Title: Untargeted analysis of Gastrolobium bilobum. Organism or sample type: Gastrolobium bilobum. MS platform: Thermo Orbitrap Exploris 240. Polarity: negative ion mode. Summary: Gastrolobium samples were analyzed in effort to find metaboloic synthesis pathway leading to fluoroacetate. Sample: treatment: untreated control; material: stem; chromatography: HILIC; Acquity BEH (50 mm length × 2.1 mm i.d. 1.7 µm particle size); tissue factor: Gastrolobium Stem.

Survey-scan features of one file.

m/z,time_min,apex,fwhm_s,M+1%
176.9522,2.63,5.2e4,5,-
304.9146,2.64,3.5e5,10,-
91.0091,2.64,2.1e5,1,-
220.9625,2.64,5.8e4,5,-
136.9098,2.64,2.4e5,15,-
129.9758,2.64,6.4e4,14,-
176.9603,2.64,6.1e4,10,-
146.9613,2.64,1.5e5,10,-
225.8973,2.64,8.4e4,7,-
297.9849,2.64,4.6e4,4,-
91.0006,2.64,3.8e5,2,-
242.9436,2.64,2.2e5,16,-
372.9016,2.64,1.4e5,10,-
229.8742,2.64,4.9e4,5,-
126.8810,2.65,1.2e5,15,-
228.9824,2.65,6.5e4,3,-
178.9490,2.65,1.0e5,12,-
164.9285,2.65,5.0e4,4,-
161.0456,2.65,4.6e4,3,-
172.8678,2.66,3.1e5,20,-
226.9275,2.66,8.7e4,8,-
434.8711,2.66,1.1e5,6,-
68.0016,2.67,1.2e5,2,-
310.8575,2.67,6.3e4,2,-
285.9085,2.67,8.5e4,9,-
328.8271,2.67,6.4e4,13,-
321.8889,2.67,5.3e4,4,-
102.9021,2.67,4.6e4,1,-
275.8797,2.68,5.5e4,11,-
182.9800,2.68,1.9e5,4,-
310.8799,2.68,4.5e4,1,-
80.0016,2.68,4.8e4,3,-
310.9310,2.69,8.2e4,6,-
183.0024,2.69,8.2e4,4,-
168.8755,2.69,4.8e4,1,-
66.0098,2.70,1.1e5,2,-
456.8612,2.70,7.2e4,13,-
340.8358,2.70,4.6e4,3,-
100.9050,2.71,5.9e4,1,-
229.0089,2.72,1.1e5,21,-
100.9046,2.72,6.3e4,2,-
248.8870,2.72,5.4e4,2,-
120.0316,2.72,2.2e5,7,-
227.0593,2.73,7.7e4,7,-
183.0055,2.73,5.5e4,2,-
155.8742,2.73,5.8e4,4,-
288.9366,2.74,5.1e4,1,-
161.8846,2.74,4.5e4,4,-
247.9599,2.74,6.1e4,14,-
100.9047,2.75,6.3e4,2,-
227.0542,2.75,7.8e4,2,-
178.8652,2.75,4.9e4,9,-
229.0089,2.76,1.2e5,5,-
183.0024,2.76,1.2e5,4,-
128.9596,2.76,4.5e4,2,-
183.0052,2.76,6.1e4,1,-
232.9318,2.76,4.9e4,6,-
240.0807,2.77,5.0e4,3,-
182.9801,2.77,2.2e5,6,-
182.9705,2.77,5.7e4,1,-
318.8908,2.77,5.5e4,10,-
227.0576,2.78,7.8e4,4,-
192.9284,2.78,4.6e4,1,-
466.8165,2.78,1.2e5,26,-
394.8912,2.79,4.8e4,1,-
174.9511,2.79,4.9e4,8,-
275.8798,2.79,4.9e4,3,-
228.9824,2.80,6.9e4,2,-
100.9050,2.80,6.0e4,3,-
239.9032,2.80,6.6e4,4,-
114.9898,2.80,4.9e4,4,-
335.8911,2.80,6.0e4,3,-
162.8934,2.80,4.9e4,4,-
90.0277,2.81,4.5e4,4,-
207.0510,2.81,5.0e4,2,-
183.0024,2.81,9.1e4,1,-
191.0197,2.82,1.3e5,22,-
534.8041,2.82,7.4e4,7,-
155.8742,2.82,5.5e4,1,-
100.9050,2.82,5.0e4,1,-
163.0248,2.82,5.2e4,3,-
207.9310,2.82,4.7e4,6,-
90.9998,2.83,3.8e5,2,-
220.9625,2.83,5.5e4,4,-
91.0004,2.83,3.6e5,3,-
182.9784,2.83,2.2e5,22,-
180.9796,2.83,4.6e4,2,-
174.9611,2.83,5.2e4,5,-
187.9417,2.84,5.1e4,12,-
100.9048,2.84,5.5e4,3,-
264.8819,2.84,4.7e4,7,-
155.8742,2.84,4.6e4,1,-
394.8904,2.84,4.8e4,2,-
131.0714,2.85,5.3e4,11,-
80.0016,2.85,5.2e4,11,-
394.8392,2.85,4.5e4,2,-
207.9311,2.86,5.9e4,5,-
161.8845,2.86,5.3e4,9,-
229.0089,2.87,1.1e5,8,-
310.9309,2.88,5.0e4,6,-
